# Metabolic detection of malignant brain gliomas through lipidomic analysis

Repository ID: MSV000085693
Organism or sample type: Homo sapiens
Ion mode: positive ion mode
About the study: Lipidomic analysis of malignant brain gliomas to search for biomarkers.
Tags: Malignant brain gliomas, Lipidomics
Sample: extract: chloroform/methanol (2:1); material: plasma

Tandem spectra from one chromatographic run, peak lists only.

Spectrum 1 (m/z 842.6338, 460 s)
184.0732	100
86.0970	17
784.5856	13
125.0000	9
785.5874	5

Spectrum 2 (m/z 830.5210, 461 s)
184.0733	100
86.0970	23
830.5294	12
124.9999	11
146.9819	5

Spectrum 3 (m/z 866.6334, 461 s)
184.0733	100
86.0970	18
808.5842	13
125.0000	9
809.5873	4

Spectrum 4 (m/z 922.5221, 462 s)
184.0732	100
922.5245	19
86.0970	19
125.0000	11

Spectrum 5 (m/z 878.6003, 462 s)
184.0733	100
86.0970	19
878.6020	11
125.0000	10
185.0770	4

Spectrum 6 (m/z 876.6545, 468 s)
184.0733	100
86.0970	18
818.6049	14
125.0000	10
146.9816	5
819.6099	5
807.5704	5

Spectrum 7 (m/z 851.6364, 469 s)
184.0733	100
86.0970	19
125.0000	10

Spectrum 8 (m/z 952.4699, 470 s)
184.0733	100
86.0970	23
124.9999	13
952.4692	13
185.0770	7

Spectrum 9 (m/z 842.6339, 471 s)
184.0733	100
784.5844	16
86.0970	14
125.0000	8
785.5875	5

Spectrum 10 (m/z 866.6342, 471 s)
184.0733	100
808.5831	17
86.0970	16
125.0000	8
809.5876	6

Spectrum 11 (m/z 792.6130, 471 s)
184.0733	100
86.0970	17
522.3556	10
124.9999	9

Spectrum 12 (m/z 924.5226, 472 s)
184.0733	100
86.0970	19
924.5222	15
124.9999	12
185.0769	5

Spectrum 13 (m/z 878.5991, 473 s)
184.0733	100
86.0970	19
878.6023	13
125.0000	10

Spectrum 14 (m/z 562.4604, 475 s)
562.4659	100
60.0452	35
334.2499	32
316.2413	23
78.0111	22
352.2609	20
544.4517	18
108.0218	16
95.0864	15
526.4792	13
81.0708	12
69.0708	11
280.2644	11
57.0708	6

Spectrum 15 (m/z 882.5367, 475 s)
184.0732	100
86.0970	20
125.0000	11
882.5351	8
185.0768	7

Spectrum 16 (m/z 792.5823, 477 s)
184.0733	100
86.0970	19
124.9999	11
792.5908	9

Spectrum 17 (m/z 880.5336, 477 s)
184.0732	100
86.0970	19
124.9999	11
880.5327	6
185.0768	5

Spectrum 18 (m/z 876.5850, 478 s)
184.0733	100
86.0970	19
124.9999	11
876.5870	9

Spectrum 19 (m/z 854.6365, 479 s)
184.0733	100
86.0970	20
796.5833	16
146.9818	10
125.0000	9
797.5872	6

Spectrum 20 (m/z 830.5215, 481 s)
184.0732	100
86.0969	20
124.9999	11
830.5211	11

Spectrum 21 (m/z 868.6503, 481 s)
184.0733	100
86.0970	18
810.6000	17
125.0000	9
811.6031	6

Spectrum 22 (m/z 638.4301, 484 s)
59.0611	100
562.4150	52
563.4169	12
78.0112	9
352.2157	7
71.0862	5
57.0706	4
95.0858	4

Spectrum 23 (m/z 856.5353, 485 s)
184.0732	100
86.0970	18
124.9999	11
856.5305	7
185.0767	5

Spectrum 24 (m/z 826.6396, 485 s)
184.0732	100
86.0970	14
768.5892	14
124.9999	8

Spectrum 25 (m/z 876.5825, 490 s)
184.0733	100
86.0970	28
876.5859	25
146.9818	22
657.5418	16
125.0001	9
817.5053	7
95.0859	5

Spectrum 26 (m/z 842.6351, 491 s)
184.0732	100
784.5840	16
86.0969	16
124.9999	9
785.5856	4

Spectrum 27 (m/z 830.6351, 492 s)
184.0732	100
86.0969	16
772.5842	13
124.9999	9
773.5867	5

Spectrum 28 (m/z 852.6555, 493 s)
184.0732	100
794.6052	16
86.0970	16
124.9999	9
795.6084	6

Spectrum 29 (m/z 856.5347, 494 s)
184.0732	100
86.0970	19
124.9999	10
185.0767	6

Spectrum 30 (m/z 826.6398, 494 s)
184.0732	100
768.5891	18
86.0969	15
124.9999	8
769.5919	5

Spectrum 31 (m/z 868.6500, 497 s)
184.0732	100
810.6003	17
86.0970	16
125.0000	8
811.6017	6

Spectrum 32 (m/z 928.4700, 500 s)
184.0731	100
86.0969	21
928.4723	14
124.9999	13
185.0766	6

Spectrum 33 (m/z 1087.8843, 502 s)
544.4489	100
334.2503	62
545.4526	17
335.2533	6
95.0860	6
316.2400	4

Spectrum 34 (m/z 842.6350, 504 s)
184.0733	100
86.0969	19
784.5840	14
125.0001	7
59.0611	5
785.5897	5

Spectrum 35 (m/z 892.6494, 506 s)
184.0732	100
834.5993	25
86.0970	15
124.9999	9
835.6020	9

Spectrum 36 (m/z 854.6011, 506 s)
184.0732	100
86.0970	16
854.6023	13
124.9999	9

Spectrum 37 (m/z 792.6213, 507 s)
184.0732	100
734.5685	18
86.0970	15
125.0000	8
735.5722	5

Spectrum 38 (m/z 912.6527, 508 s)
184.0732	100
854.6030	24
86.0970	16
124.9999	9
855.6066	8

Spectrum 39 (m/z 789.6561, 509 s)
184.0733	100
86.0970	13
731.6059	12
125.0000	7

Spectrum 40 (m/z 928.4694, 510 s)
184.0733	100
86.0970	19
928.4731	14
125.0000	11
185.0769	5

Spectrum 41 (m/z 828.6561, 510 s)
184.0732	100
86.0970	16
770.6046	16
124.9999	8
771.6086	5

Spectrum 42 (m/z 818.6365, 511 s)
184.0733	100
760.5846	19
86.0970	16
124.9999	8
761.5875	5

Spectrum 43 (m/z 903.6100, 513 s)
184.0733	100
86.0969	20
885.5989	15
124.9999	10
146.9819	5
185.0768	5
886.6070	5

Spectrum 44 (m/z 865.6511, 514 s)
184.0733	100
86.0970	17
124.9999	11
605.5502	8
865.6555	5

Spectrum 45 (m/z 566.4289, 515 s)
566.4312	100
280.2634	42
508.4734	19
281.2679	3
530.4528	2
144.0511	2
220.2413	2

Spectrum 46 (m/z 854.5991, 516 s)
184.0733	100
854.6033	17
86.0970	17
125.0000	10

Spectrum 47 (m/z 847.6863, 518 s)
184.0733	100
86.0969	20
760.5845	12
125.0001	9
185.0765	5
761.5859	4

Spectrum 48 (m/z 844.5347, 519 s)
184.0732	100
86.0970	35
844.5338	16
124.9999	11
478.3297	6

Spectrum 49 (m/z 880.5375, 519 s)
184.0733	100
86.0970	21
124.9999	12
880.5475	6
146.9824	4

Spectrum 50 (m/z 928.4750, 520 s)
184.0733	100
86.0969	19
928.4703	13
125.0002	12
185.0771	6

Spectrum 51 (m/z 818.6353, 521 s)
184.0732	100
760.5838	17
86.0970	16
125.0000	9
761.5873	6

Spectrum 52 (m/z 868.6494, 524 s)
184.0733	100
810.6003	18
86.0970	16
125.0000	9
811.6048	6

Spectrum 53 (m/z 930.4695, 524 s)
184.0734	100
86.0970	25
930.4725	13
124.9998	10
185.0762	7

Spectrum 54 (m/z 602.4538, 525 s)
526.4384	100
527.4418	24
316.2404	17
392.2561	12
252.2315	8
602.4582	5
95.0860	4

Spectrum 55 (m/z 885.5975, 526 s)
184.0733	100
86.0970	18
124.9999	11

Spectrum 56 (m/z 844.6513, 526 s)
184.0732	100
86.0969	17
786.5993	13
124.9999	8
787.6022	5

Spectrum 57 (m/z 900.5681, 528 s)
832.5827	100
146.9816	61
86.0970	46
184.0730	44
649.5180	43
833.5823	36
650.5175	15
773.5034	10
627.5308	7
71.0736	4

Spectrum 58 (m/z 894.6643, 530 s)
184.0733	100
86.0970	20
836.6155	19
125.0000	11
837.6163	7

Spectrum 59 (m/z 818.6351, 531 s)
184.0732	100
760.5840	17
86.0969	16
124.9999	9
761.5874	5

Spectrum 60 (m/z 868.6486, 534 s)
184.0732	100
810.5995	20
86.0969	16
124.9999	9
811.6028	8
